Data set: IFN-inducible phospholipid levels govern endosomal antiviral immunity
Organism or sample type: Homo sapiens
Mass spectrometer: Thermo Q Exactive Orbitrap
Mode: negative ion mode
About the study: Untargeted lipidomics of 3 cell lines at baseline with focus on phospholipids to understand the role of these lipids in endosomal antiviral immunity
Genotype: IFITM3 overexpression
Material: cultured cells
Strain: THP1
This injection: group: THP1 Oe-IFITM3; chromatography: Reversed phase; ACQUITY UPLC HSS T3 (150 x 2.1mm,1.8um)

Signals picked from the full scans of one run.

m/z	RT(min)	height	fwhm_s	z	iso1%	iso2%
800.500	14.10	5.6e4	20	-	-	-
185.637	14.10	2.9e4	16	-	-	-
919.505	14.10	2.8e4	18	-	-	-
907.549	14.10	2.4e4	11	-	-	-
168.989	14.12	7.5e4	91	-	-	-
826.506	14.12	6.7e4	22	-	-	-
892.532	14.12	5.6e4	16	-	-	-
853.648	14.12	4.7e4	25	-	-	-
809.511	14.12	4.4e4	46	-	-	-
1054.719	14.12	2.9e4	11	-	-	-
728.560	14.12	2.7e4	15	-	-	-
797.512	14.12	2.6e4	25	-	-	-
212.979	14.12	2.4e4	77	-	-	-
498.172	14.12	2.2e4	67	-	-	-
663.524	14.15	7.4e4	7	-	-	-
637.507	14.15	7.1e4	11	-	-	-
677.539	14.15	5.3e4	7	-	-	-
341.129	14.15	4.7e4	191	-	-	-
651.523	14.15	3.9e4	10	-	-	-
875.617	14.15	3.0e4	25	-	-	-
765.584	14.17	6.2e4	53	-	-	-
938.613	14.17	3.6e4	38	-	-	-
905.488	14.17	2.8e4	19	-	-	-
299.150	14.17	2.8e4	74	-	-	-
323.170	14.17	1.5e4	5	-	-	-
383.176	14.19	1.2e5	278	1	25	-
598.519	14.19	9.2e4	7	-	-	-
581.529	14.19	4.8e4	7	-	-	-
924.600	14.19	3.1e4	48	-	-	-
268.069	14.19	2.4e4	54	-	-	-
271.229	14.19	2.2e4	41	-	-	-
154.050	14.19	1.9e4	11	-	-	-
920.716	14.21	4.4e4	220	-	-	-
464.128	14.21	3.6e4	73	-	-	-
595.373	14.21	2.7e4	77	-	-	-
638.422	14.21	2.6e4	77	-	-	-
222.956	14.21	2.0e4	19	-	-	-
1381.863	14.24	1.2e5	21	1	81	30
1335.857	14.24	1.0e5	21	1	70	37
850.561	14.24	1.0e5	26	1	51	-
836.544	14.24	9.4e4	34	-	-	-
298.944	14.24	3.5e4	99	-	-	-
417.212	14.24	2.6e4	84	-	-	-
939.617	14.24	2.3e4	33	-	-	-
760.383	14.24	2.1e4	40	-	-	-
293.180	14.24	1.9e4	28	-	-	-
1395.879	14.26	1.5e5	21	1	81	36
853.538	14.26	5.0e4	29	-	-	-
897.646	14.26	2.2e4	29	-	-	-
1014.681	14.26	1.9e4	11	-	-	-
1399.858	14.26	1.9e4	7	-	-	-
233.155	14.26	1.8e4	12	-	-	-
861.539	14.28	1.5e5	15	1	50	18
1494.093	14.28	6.5e4	25	1	89	-
824.618	14.28	5.3e4	48	-	-	-
850.472	14.28	5.1e4	12	-	-	-
759.620	14.28	3.4e4	84	-	-	-
507.375	14.28	2.9e4	34	-	-	-
702.417	14.28	2.4e4	80	-	-	-
901.542	14.28	2.3e4	14	-	-	-
673.396	14.28	2.2e4	15	-	-	-
473.172	14.30	4.2e4	52	-	-	-
926.553	14.30	3.7e4	16	1	47	-
876.487	14.30	3.6e4	10	-	-	-
898.654	14.30	3.5e4	26	-	-	-
860.523	14.30	3.4e4	12	-	-	-
754.561	14.30	3.0e4	8	-	-	-
848.521	14.30	2.7e4	14	-	-	-
892.685	14.30	2.6e4	30	-	-	-
883.587	14.30	2.4e4	54	-	-	-
755.466	14.30	2.3e4	76	-	-	-
913.495	14.30	2.2e4	7	-	-	-
187.638	14.30	1.9e4	8	-	-	-
506.338	14.30	1.7e4	29	-	-	-
323.155	14.33	1.0e5	250	-	-	-
933.730	14.33	2.8e4	83	1	74	-
797.592	14.33	2.2e4	34	-	-	-
866.595	14.33	2.1e4	30	-	-	-
393.297	14.33	2.0e4	15	-	-	-
827.563	14.33	1.9e4	10	-	-	-
1497.111	14.33	1.7e4	15	-	-	-
1309.841	14.35	1.0e5	14	1	71	30
586.329	14.35	7.9e4	70	-	-	-
808.509	14.35	6.4e4	14	-	-	-
704.527	14.35	4.7e4	22	1	53	-
900.539	14.35	4.3e4	16	-	-	-
248.974	14.35	3.4e4	66	-	-	-
1369.863	14.37	1.4e5	15	1	73	30
1355.847	14.37	1.1e5	12	1	71	28
878.670	14.37	4.0e4	77	-	-	-
481.333	14.37	2.0e4	48	-	-	-
884.641	14.40	5.1e4	30	1	60	-
895.661	14.40	1.5e4	7	-	-	-
866.676	14.42	3.7e4	11	-	-	-
852.661	14.42	3.2e4	10	1	62	-
940.628	14.42	2.4e4	23	-	-	-
917.583	14.42	2.3e4	17	-	-	-
309.154	14.42	1.8e4	34	-	-	-
869.651	14.44	2.9e4	17	-	-	-
786.527	14.44	2.9e4	41	-	-	-
1372.833	14.44	2.6e4	15	-	-	-
915.615	14.47	2.5e4	8	-	-	-
535.388	14.47	1.5e4	10	-	-	-
800.629	14.49	9.0e4	6	-	-	-
814.644	14.49	7.4e4	6	-	-	-
820.646	14.49	3.7e4	83	-	-	-
519.350	14.49	2.2e4	65	-	-	-
835.585	14.51	1.1e5	30	1	66	19
1132.776	14.51	7.8e4	14	1	68	24
815.521	14.51	3.8e4	15	1	76	-
857.571	14.51	2.8e4	29	-	-	-
1260.786	14.51	2.7e4	12	-	-	-
170.833	14.51	2.2e4	40	-	-	-
624.560	14.53	8.9e4	6	-	-	-
1195.766	14.53	3.7e4	11	1	102	-
793.537	14.53	2.8e4	18	-	-	-
173.118	14.53	1.7e4	40	-	-	-
265.012	14.53	1.6e4	18	-	-	-
840.659	14.56	4.2e4	6	-	-	-
826.644	14.56	3.9e4	6	-	-	-
843.631	14.56	3.8e4	6	-	-	-
922.619	14.56	2.9e4	32	-	-	-
708.530	14.56	2.7e4	59	-	-	-
421.205	14.56	2.5e4	50	-	-	-
583.354	14.56	2.5e4	81	-	-	-
404.106	14.56	1.9e4	33	-	-	-
206.944	14.56	1.6e4	26	-	-	-
169.087	14.56	1.5e4	15	-	-	-
779.583	14.58	1.5e5	12	-	-	-
867.635	14.58	1.0e5	35	-	-	-
870.587	14.58	7.5e4	36	-	-	-
410.163	14.58	4.2e4	58	-	-	-
705.582	14.58	3.1e4	7	-	-	-
861.601	14.58	2.3e4	30	-	-	-
408.192	14.58	1.8e4	23	-	-	-
257.240	14.58	1.7e4	30	-	-	-
351.253	14.58	1.6e4	10	-	-	-
880.648	14.60	1.1e5	28	1	50	-
758.491	14.60	5.4e4	19	1	64	-
396.147	14.60	4.9e4	63	-	-	-
1474.138	14.60	2.2e4	15	-	-	-
483.153	14.60	1.8e4	17	-	-	-
870.486	14.60	1.8e4	10	-	-	-
764.563	14.63	7.5e4	18	1	52	-
758.569	14.63	3.7e4	29	-	-	-
784.496	14.63	3.6e4	8	-	-	-
800.457	14.63	3.2e4	14	-	-	-
1460.112	14.63	3.2e4	19	-	-	-
798.508	14.63	2.1e4	15	-	-	-
867.514	14.63	2.0e4	10	-	-	-
1478.103	14.63	2.0e4	8	-	-	-
555.223	14.63	2.0e4	32	-	-	-
948.635	14.63	1.9e4	15	-	-	-
1444.116	14.63	1.9e4	15	1	105	-
394.264	14.65	7.8e4	69	1	22	-
1106.760	14.65	7.7e4	12	1	75	-
508.351	14.65	6.3e4	67	1	36	-
1169.751	14.65	4.8e4	15	1	77	-
1402.070	14.65	4.1e4	11	1	84	-
1486.129	14.65	3.6e4	21	1	74	-
845.573	14.65	3.2e4	26	-	-	-
864.535	14.65	3.2e4	26	-	-	-
1142.740	14.65	3.0e4	8	-	-	-
937.706	14.65	2.7e4	70	-	-	-
1234.771	14.65	2.4e4	8	1	76	-
1012.708	14.65	2.3e4	7	-	-	-
394.176	14.65	2.0e4	50	-	-	-
863.478	14.65	1.7e4	7	-	-	-
674.516	14.67	6.9e4	18	1	46	-
379.157	14.67	6.6e4	67	-	-	-
850.523	14.67	4.8e4	18	1	62	-
587.331	14.67	3.1e4	69	-	-	-
836.508	14.67	1.9e4	11	-	-	-
897.607	14.67	1.7e4	12	-	-	-
703.546	14.70	1.3e5	39	-	-	-
544.282	14.70	1.9e4	41	-	-	-
382.132	14.72	2.3e4	40	-	-	-
393.286	14.72	1.9e4	18	-	-	-
923.623	14.72	1.7e4	19	-	-	-
168.002	14.74	6.1e4	55	-	-	-
844.573	14.74	4.6e4	26	-	-	-
1428.087	14.74	4.3e4	14	1	90	47
868.642	14.74	3.3e4	32	-	-	-
424.179	14.74	3.2e4	63	-	-	-
393.173	14.77	8.5e4	72	-	-	-
689.539	14.77	5.7e4	6	-	-	-
891.559	14.77	1.4e4	8	-	-	-
876.539	14.79	5.0e4	14	1	52	-
1454.102	14.79	3.2e4	15	1	82	-
826.474	14.79	3.0e4	12	-	-	-
1446.133	14.79	2.5e4	18	-	-	-
365.142	14.79	2.5e4	52	-	-	-
327.192	14.79	2.4e4	74	-	-	-
691.540	14.79	2.3e4	51	-	-	-
182.964	14.79	1.9e4	44	-	-	-
238.949	14.79	1.9e4	7	-	-	-
380.161	14.79	1.7e4	17	-	-	-
783.576	14.81	4.9e4	23	-	-	-
207.012	14.81	2.6e4	77	-	-	-
893.529	14.81	1.8e4	7	-	-	-
865.590	14.81	1.8e4	17	-	-	-
896.505	14.81	1.4e4	11	-	-	-
729.561	14.83	1.2e5	37	-	-	-
807.628	14.83	4.5e4	35	-	-	-
367.245	14.83	4.3e4	93	-	-	-
1472.151	14.83	3.9e4	11	1	93	-
309.175	14.83	1.5e4	12	-	-	-
970.724	14.86	9.3e4	7	1	73	-
862.526	14.86	2.6e4	19	-	-	-
154.947	14.86	1.8e4	10	-	-	-
865.544	14.86	1.6e4	11	-	-	-
150.001	14.86	1.6e4	29	-	-	-
782.573	14.88	1.2e5	25	-	-	-
886.619	14.88	7.1e4	32	-	-	-
940.591	14.88	3.7e4	30	1	47	-
940.631	14.88	3.5e4	32	1	71	-
775.573	14.88	2.9e4	26	-	-	-
885.606	14.88	2.8e4	33	-	-	-
1447.137	14.88	2.4e4	11	-	-	-
239.202	14.88	2.0e4	15	-	-	-
875.617	14.90	6.1e4	26	1	43	-
844.655	14.90	2.3e4	54	-	-	-
341.207	14.90	2.3e4	47	-	-	-
879.669	14.90	1.9e4	7	-	-	-
379.280	14.90	1.6e4	10	-	-	-
858.587	14.93	1.5e5	32	1	51	-
778.602	14.93	1.4e5	18	1	59	-
781.573	14.93	1.3e5	23	-	-	-
730.577	14.93	5.8e4	29	-	-	-
889.594	14.93	4.7e4	29	-	-	-
875.577	14.93	4.6e4	28	1	55	-
722.457	14.93	2.1e4	63	-	-	-
912.637	14.93	1.9e4	21	-	-	-
820.551	14.95	1.1e5	29	-	-	-
834.568	14.95	9.7e4	17	-	-	-
815.559	14.95	7.3e4	19	-	-	-
887.622	14.95	5.5e4	28	-	-	-
1498.160	14.95	3.3e4	12	1	86	-
954.606	14.95	2.5e4	15	-	-	-
1488.141	14.95	2.4e4	28	1	104	-
892.570	14.95	2.3e4	26	-	-	-
898.619	14.97	6.7e4	30	-	-	-
931.602	14.97	5.4e4	23	-	-	-
884.603	14.97	5.4e4	33	-	-	-
894.660	14.97	3.2e4	54	-	-	-
158.893	14.97	2.1e4	35	-	-	-
1098.782	14.97	1.8e4	11	-	-	-
892.685	14.97	1.7e4	10	-	-	-
944.707	15.00	1.4e5	8	1	60	-
771.577	15.00	1.3e5	26	-	-	-
823.584	15.00	9.0e4	22	-	-	-
1007.701	15.00	5.1e4	8	1	73	-
507.376	15.00	3.3e4	57	-	-	-
980.684	15.00	2.7e4	15	-	-	-
1473.115	15.00	2.7e4	10	-	-	-
860.592	15.00	2.7e4	29	-	-	-
679.554	15.02	1.5e5	8	1	37	-
653.539	15.02	1.4e5	7	1	39	-
1490.146	15.02	8.7e4	17	1	97	42
869.680	15.02	7.5e4	26	-	-	-
828.520	15.02	5.5e4	19	-	-	-
843.658	15.02	4.7e4	69	-	-	-
880.535	15.02	4.2e4	22	-	-	-
704.555	15.02	3.8e4	14	-	-	-
682.531	15.02	3.0e4	5	-	-	-
656.513	15.02	2.8e4	5	-	-	-
898.659	15.02	2.2e4	22	-	-	-
1084.763	15.02	2.1e4	14	-	-	-
850.566	15.02	1.5e4	11	-	-	-
855.665	15.04	1.4e5	25	-	-	-
766.591	15.04	6.3e4	28	-	-	-
917.585	15.04	5.5e4	23	1	54	-
655.510	15.04	2.9e4	5	-	-	-
1499.130	15.04	2.8e4	17	-	-	-
911.537	15.04	2.6e4	15	-	-	-
907.505	15.04	2.2e4	19	-	-	-
186.141	15.04	2.1e4	15	-	-	-
891.568	15.04	2.0e4	10	-	-	-
802.517	15.06	6.9e4	21	1	51	41
824.584	15.06	6.2e4	26	-	-	-
842.534	15.06	5.8e4	19	-	-	-
895.550	15.06	3.8e4	22	-	-	-
507.381	15.06	2.7e4	11	-	-	-
1419.939	15.06	2.6e4	18	1	95	-
920.520	15.06	2.4e4	19	-	-	-
845.513	15.06	2.4e4	8	-	-	-
968.585	15.06	2.2e4	29	-	-	-
999.589	15.06	1.7e4	12	-	-	-
293.180	15.06	1.7e4	14	-	-	-
851.612	15.09	1.1e5	23	1	61	21
718.542	15.09	8.9e4	19	1	37	-
744.488	15.09	6.2e4	19	1	50	-
877.629	15.09	4.3e4	19	-	-	-
930.590	15.09	3.6e4	28	-	-	-
908.565	15.09	3.4e4	23	1	57	-
932.607	15.09	3.1e4	28	-	-	-
731.582	15.09	2.6e4	29	-	-	-
921.522	15.09	2.5e4	19	1	88	-
871.685	15.09	2.1e4	10	-	-	-
897.523	15.09	2.0e4	12	-	-	-
928.630	15.11	1.1e5	28	1	54	-
407.189	15.11	6.7e4	69	-	-	-
419.321	15.11	4.7e4	151	-	-	-
1056.729	15.11	2.2e4	10	-	-	-
323.222	15.11	2.0e4	19	-	-	-
461.335	15.11	1.7e4	22	-	-	-
818.625	15.13	7.2e4	15	-	-	-
803.634	15.13	4.6e4	15	-	-	-
1445.955	15.13	3.4e4	15	1	89	54
379.270	15.13	2.6e4	85	-	-	-
997.621	15.13	2.1e4	19	-	-	-
169.087	15.13	2.0e4	10	-	-	-
910.523	15.13	1.9e4	15	-	-	-
894.549	15.16	7.6e4	22	-	-	-
856.669	15.16	7.0e4	25	-	-	-
819.640	15.16	6.6e4	81	-	-	-
870.681	15.16	4.7e4	23	-	-	-
982.604	15.16	4.1e4	26	1	59	-
899.623	15.16	3.6e4	32	-	-	-
852.576	15.16	2.3e4	36	-	-	-
908.506	15.16	1.8e4	14	-	-	-
206.007	15.16	1.7e4	10	-	-	-
865.592	15.16	1.6e4	11	-	-	-
902.609	15.18	8.0e4	22	1	49	-
409.406	15.18	3.0e4	7	-	-	-
797.594	15.18	2.9e4	29	-	-	-
854.592	15.18	2.3e4	8	-	-	-
402.133	15.18	2.2e4	41	-	-	-
795.600	15.18	2.2e4	19	-	-	-
921.717	15.18	2.1e4	52	-	-	-
881.536	15.18	2.1e4	21	-	-	-
699.481	15.18	1.8e4	11	-	-	-
393.286	15.18	1.8e4	10	-	-	-
1168.794	15.18	1.8e4	14	-	-	-
832.694	15.18	1.5e4	8	-	-	-
916.626	15.20	1.2e5	21	1	48	13
996.617	15.20	3.4e4	25	-	-	-
1180.797	15.20	3.2e4	17	1	84	-
748.573	15.20	2.9e4	7	-	-	-
523.332	15.20	2.6e4	66	-	-	-
857.652	15.20	2.2e4	15	-	-	-
403.308	15.20	1.7e4	10	-	-	-
337.237	15.20	1.6e4	7	-	-	-
829.650	15.22	6.7e4	18	-	-	-
930.641	15.22	3.5e4	22	-	-	-
876.665	15.22	2.5e4	17	-	-	-
351.253	15.22	2.2e4	33	-	-	-
688.530	15.22	2.1e4	17	-	-	-
691.539	15.22	1.9e4	8	-	-	-
189.017	15.22	1.9e4	11	-	-	-
842.631	15.25	1.1e5	18	1	45	-
740.563	15.25	6.7e4	15	1	50	-
946.585	15.25	3.2e4	8	1	60	-
948.599	15.25	1.9e4	7	-	-	-
365.268	15.25	1.5e4	12	-	-	-
203.033	15.25	1.4e4	10	-	-	-
844.484	15.27	4.9e4	21	-	-	-
919.604	15.27	4.8e4	11	1	50	-
535.388	15.27	4.8e4	8	-	-	-
942.644	15.27	4.4e4	22	1	44	-
878.558	15.27	1.8e4	7	-	-	-
506.338	15.27	1.5e4	10	-	-	-
421.301	15.29	6.0e4	7	-	-	-
1397.893	15.29	3.8e4	6	-	-	-
243.954	15.29	3.2e4	6	-	-	-
184.938	15.29	3.1e4	6	-	-	-
200.940	15.32	1.4e5	7	-	-	-
203.941	15.32	1.4e5	7	-	-	-
222.956	15.32	9.9e4	4	-	-	-
161.885	15.32	9.2e4	7	-	-	-
190.888	15.32	7.6e4	4	-	-	-
159.885	15.32	6.6e4	6	-	-	-
155.887	15.32	5.4e4	6	-	-	-
163.888	15.32	3.8e4	4	-	-	-
157.885	15.32	3.2e4	6	-	-	-
160.887	15.32	3.2e4	7	-	-	-
178.888	15.32	2.7e4	17	-	-	-
176.887	15.32	2.1e4	14	-	-	-
175.889	15.32	2.1e4	14	-	-	-
241.145	15.34	1.5e5	8	-	-	-
176.950	15.34	9.1e4	7	-	-	-
200.859	15.34	6.5e4	11	-	-	-
170.046	15.34	5.6e4	6	-	-	-
775.536	15.34	3.3e4	6	-	-	-
187.098	15.34	2.1e4	15	-	-	-
178.945	15.36	1.5e5	6	-	-	-
784.518	15.36	1.3e5	7	1	38	-
158.939	15.36	1.3e5	6	-	-	-
885.554	15.36	1.2e5	7	1	45	-
887.569	15.36	8.1e4	7	-	-	-
189.041	15.36	6.3e4	4	-	-	-
256.867	15.36	6.2e4	6	-	-	-
758.502	15.36	5.6e4	7	1	48	-
861.554	15.36	5.5e4	7	1	56	-
197.902	15.36	5.2e4	7	-	-	-
723.500	15.36	4.9e4	8	1	54	-
883.539	15.36	4.9e4	6	1	48	-
673.485	15.36	4.8e4	7	1	35	-
699.500	15.36	4.8e4	7	1	43	-
432.808	15.36	4.1e4	4	-	-	-
